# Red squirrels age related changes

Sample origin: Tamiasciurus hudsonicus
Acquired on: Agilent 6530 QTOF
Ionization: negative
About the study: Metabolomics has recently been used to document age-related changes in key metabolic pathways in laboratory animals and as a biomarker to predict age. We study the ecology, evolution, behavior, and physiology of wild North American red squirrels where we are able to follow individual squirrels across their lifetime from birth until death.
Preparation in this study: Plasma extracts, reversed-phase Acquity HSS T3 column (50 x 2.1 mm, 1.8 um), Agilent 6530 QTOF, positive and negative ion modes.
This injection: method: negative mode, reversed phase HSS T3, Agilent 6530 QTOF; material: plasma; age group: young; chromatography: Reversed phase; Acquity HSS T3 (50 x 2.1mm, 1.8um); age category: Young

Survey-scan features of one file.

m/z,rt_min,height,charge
245.114,2.55,2.0e3,-
532.177,2.55,1.6e3,-
147.046,2.56,4.8e3,1
329.150,2.56,3.1e3,-
145.054,2.56,3.1e3,-
698.180,2.57,6.6e3,1
429.075,2.57,1.8e3,1
376.047,2.58,7.2e3,1
109.029,2.58,7.0e3,1
343.067,2.58,2.8e3,1
246.945,2.60,3.9e3,1
524.091,2.60,3.2e3,1
256.973,2.61,4.6e3,1
277.082,2.64,2.8e3,-
367.125,2.64,2.1e3,-
156.066,2.65,6.5e3,-
206.996,2.66,1.7e3,-
265.129,2.69,2.1e3,-
225.074,2.74,2.4e3,-
157.011,2.77,1.9e3,-
190.928,2.77,1.7e3,-
175.022,2.79,1.8e3,-
171.066,2.82,5.9e3,1
174.955,2.82,4.2e3,-
287.088,2.83,1.2e4,1
246.992,2.83,8.2e3,1
277.059,2.83,9.2e3,1
241.082,2.83,3.5e3,-
236.095,2.84,2.8e3,-
215.033,2.84,1.7e3,-
216.981,2.85,1.1e4,1
313.056,2.87,1.0e4,1
87.045,2.88,2.4e3,-
136.991,2.89,1.2e4,1
257.819,2.89,5.0e3,-
309.108,2.89,2.2e3,1
291.017,2.89,1.7e3,-
255.822,2.90,5.4e3,-
223.028,2.90,2.2e3,-
73.030,2.90,2.1e3,-
